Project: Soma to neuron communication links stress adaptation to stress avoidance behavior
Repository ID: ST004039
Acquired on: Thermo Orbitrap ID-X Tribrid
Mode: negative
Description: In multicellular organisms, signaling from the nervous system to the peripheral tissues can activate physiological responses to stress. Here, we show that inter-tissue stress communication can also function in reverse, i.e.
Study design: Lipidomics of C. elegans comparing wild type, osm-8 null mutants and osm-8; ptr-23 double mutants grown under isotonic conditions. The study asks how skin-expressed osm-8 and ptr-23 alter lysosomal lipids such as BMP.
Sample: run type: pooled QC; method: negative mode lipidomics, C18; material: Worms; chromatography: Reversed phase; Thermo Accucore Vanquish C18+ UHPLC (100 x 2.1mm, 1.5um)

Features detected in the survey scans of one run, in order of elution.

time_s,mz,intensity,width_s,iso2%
308,381.2068,8.6e4,17,-
308,299.2590,5.2e4,73,-
310,882.5491,2.6e5,8,15
310,866.5538,4.9e4,8,-
311,697.3594,1.1e5,9,-
311,834.5497,8.6e4,15,-
311,756.4822,4.2e4,26,-
313,389.2670,1.0e5,6,-
313,942.5698,6.2e4,18,-
313,902.5537,6.1e4,35,-
314,325.2747,1.2e5,14,-
314,918.5486,1.2e5,9,-
314,501.2342,1.0e5,12,-
314,842.5169,4.6e4,14,-
316,744.4818,7.7e4,15,-
317,269.2384,9.0e4,6,-
317,367.0887,5.7e4,17,-
317,922.5795,4.6e4,21,-
317,469.2288,4.6e4,56,-
319,551.4679,5.6e4,43,-
319,760.5130,4.4e4,33,-
320,627.5568,2.4e5,6,-
320,297.2798,1.9e5,64,-
320,770.4970,1.1e5,14,-
320,776.5075,9.0e4,17,-
320,854.5541,5.3e4,49,-
322,393.2774,2.8e5,6,-
322,403.3062,1.7e5,9,-
322,479.3375,1.1e5,6,-
322,895.5527,4.8e4,8,-
322,474.1282,4.5e4,6,-
323,613.5411,1.5e5,8,-
323,641.5724,1.1e5,6,-
323,383.3164,5.3e4,23,-
323,529.2649,4.6e4,47,-
325,507.2451,8.8e4,11,-
325,443.3377,6.1e4,12,-
326,885.5683,4.5e4,8,-
329,856.5122,3.3e5,9,-
329,880.5697,1.1e5,11,-
329,878.5539,1.1e5,24,-
329,479.2496,4.7e4,58,-
329,904.5921,4.5e4,18,-
329,499.2545,4.2e4,52,-
331,351.2514,2.4e5,8,-
331,771.5005,8.1e4,27,-
331,333.2798,7.1e4,6,-
332,559.4578,1.8e5,8,-
332,425.3058,1.6e5,11,-
332,844.5130,7.7e4,8,-
332,922.5800,4.3e4,14,-
334,860.5650,3.1e5,15,-
336,353.3059,6.7e4,32,-
336,297.0470,5.8e4,9,-
336,346.2596,5.4e4,68,-
336,545.2603,5.0e4,44,-
337,313.0784,1.8e5,11,-
337,844.5697,5.4e4,9,-
337,744.4818,4.7e4,14,-
337,912.5590,4.7e4,12,-
339,894.5493,1.3e5,9,-
339,856.5338,1.1e5,11,-
339,283.2537,9.5e4,17,-
339,511.1668,4.6e4,18,-
340,577.2330,2.0e5,9,-
340,369.3007,1.6e5,49,-
340,768.4810,1.4e5,6,-
340,748.5183,8.9e4,11,-
343,395.3528,1.8e5,8,-
345,832.5126,4.0e5,11,14
345,794.4972,2.3e5,8,-
345,842.5539,6.0e4,15,-
346,898.5805,1.8e5,11,-
346,397.3684,9.0e4,9,-
346,776.4864,6.8e4,8,-
346,838.5218,5.7e4,6,-
346,591.3022,5.5e4,50,-
346,840.5382,5.2e4,12,-
346,299.0061,5.1e4,59,-
346,358.1950,4.9e4,59,-
348,459.2702,1.5e5,8,-
348,524.2447,6.8e4,6,-
348,884.5649,6.6e4,27,-
348,778.5017,6.2e4,14,-
348,349.1864,5.9e4,216,-
348,462.2425,5.7e4,44,-
348,820.5127,5.6e4,24,-
348,866.5545,5.3e4,12,-
348,321.1918,4.6e4,59,-
348,305.2485,4.3e4,9,-
349,591.5356,3.2e5,6,-
349,579.5356,1.6e5,6,-
349,475.3458,1.2e5,6,-
349,471.2243,9.9e4,12,-
349,297.1707,7.3e4,49,-
349,886.5799,6.8e4,30,-
349,928.5544,6.7e4,12,-
349,485.2753,6.5e4,30,-
349,451.4153,5.4e4,15,-
349,494.2237,5.3e4,52,-
